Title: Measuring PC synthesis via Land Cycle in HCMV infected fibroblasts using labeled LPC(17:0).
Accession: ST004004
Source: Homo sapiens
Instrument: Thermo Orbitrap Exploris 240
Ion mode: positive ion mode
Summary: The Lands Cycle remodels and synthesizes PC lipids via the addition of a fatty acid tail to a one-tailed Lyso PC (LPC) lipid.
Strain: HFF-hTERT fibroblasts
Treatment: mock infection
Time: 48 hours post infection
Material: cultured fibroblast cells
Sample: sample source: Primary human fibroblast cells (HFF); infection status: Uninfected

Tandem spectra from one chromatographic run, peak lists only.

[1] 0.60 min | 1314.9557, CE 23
{"peaks": [[179.146, 92], [202.189, 100], [255.936, 76], [438.249, 84], [483.771, 91], [675.930, 84]]}

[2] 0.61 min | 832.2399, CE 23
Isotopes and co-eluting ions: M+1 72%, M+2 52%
{"peaks": [[202.089, 15], [221.085, 14], [228.965, 19], [239.095, 14], [281.051, 13], [299.062, 19], [355.070, 100], [415.037, 13], [429.091, 14], [433.129, 8]]}

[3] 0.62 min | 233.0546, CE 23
{"peaks": [[77.891, 13], [81.946, 14], [88.978, 15], [225.262, 13], [233.054, 100]]}

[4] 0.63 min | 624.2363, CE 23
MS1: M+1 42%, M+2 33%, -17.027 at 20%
{"peaks": [[107.145, 92], [127.850, 88], [176.019, 88], [254.276, 98], [276.252, 100], [552.440, 96], [569.558, 89]]}

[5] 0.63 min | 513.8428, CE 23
{"peaks": [[60.729, 95], [62.036, 89], [62.206, 99], [68.829, 100], [70.289, 72], [85.287, 88], [107.351, 82], [177.337, 77], [203.070, 84], [255.096, 95]]}

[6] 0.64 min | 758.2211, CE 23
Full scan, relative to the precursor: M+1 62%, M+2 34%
{"peaks": [[221.084, 16], [239.096, 23], [281.051, 62], [299.061, 100], [341.018, 15], [355.070, 48], [359.028, 29], [415.036, 48], [429.088, 68], [503.107, 68]]}

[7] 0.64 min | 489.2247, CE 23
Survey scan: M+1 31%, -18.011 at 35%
{"peaks": [[63.889, 5], [69.978, 5], [228.958, 5], [228.970, 6], [282.016, 6], [329.149, 5], [369.954, 5], [439.453, 5], [489.225, 100]]}

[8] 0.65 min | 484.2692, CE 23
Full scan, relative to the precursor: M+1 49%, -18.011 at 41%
{"peaks": [[52.906, 19], [58.954, 18], [69.030, 22], [172.834, 26], [173.977, 23], [187.817, 19], [453.345, 22], [484.276, 100]]}

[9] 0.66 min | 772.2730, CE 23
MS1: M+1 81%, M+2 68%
{"peaks": [[91.902, 12], [99.984, 18], [159.159, 14], [202.089, 22], [228.965, 100], [278.895, 13], [572.238, 15], [647.256, 14], [720.655, 17]]}

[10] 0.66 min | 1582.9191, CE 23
{"peaks": [[177.353, 58], [202.089, 100], [312.874, 60], [335.468, 59], [378.222, 62], [1136.774, 70]]}

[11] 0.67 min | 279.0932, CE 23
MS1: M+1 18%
{"peaks": [[85.962, 5], [110.928, 6], [134.859, 6], [228.962, 7], [279.093, 100]]}

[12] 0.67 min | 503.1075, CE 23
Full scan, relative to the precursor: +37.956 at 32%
{"peaks": [[124.842, 23], [199.206, 22], [228.964, 22], [281.050, 26], [299.061, 100], [325.766, 22], [415.038, 74]]}
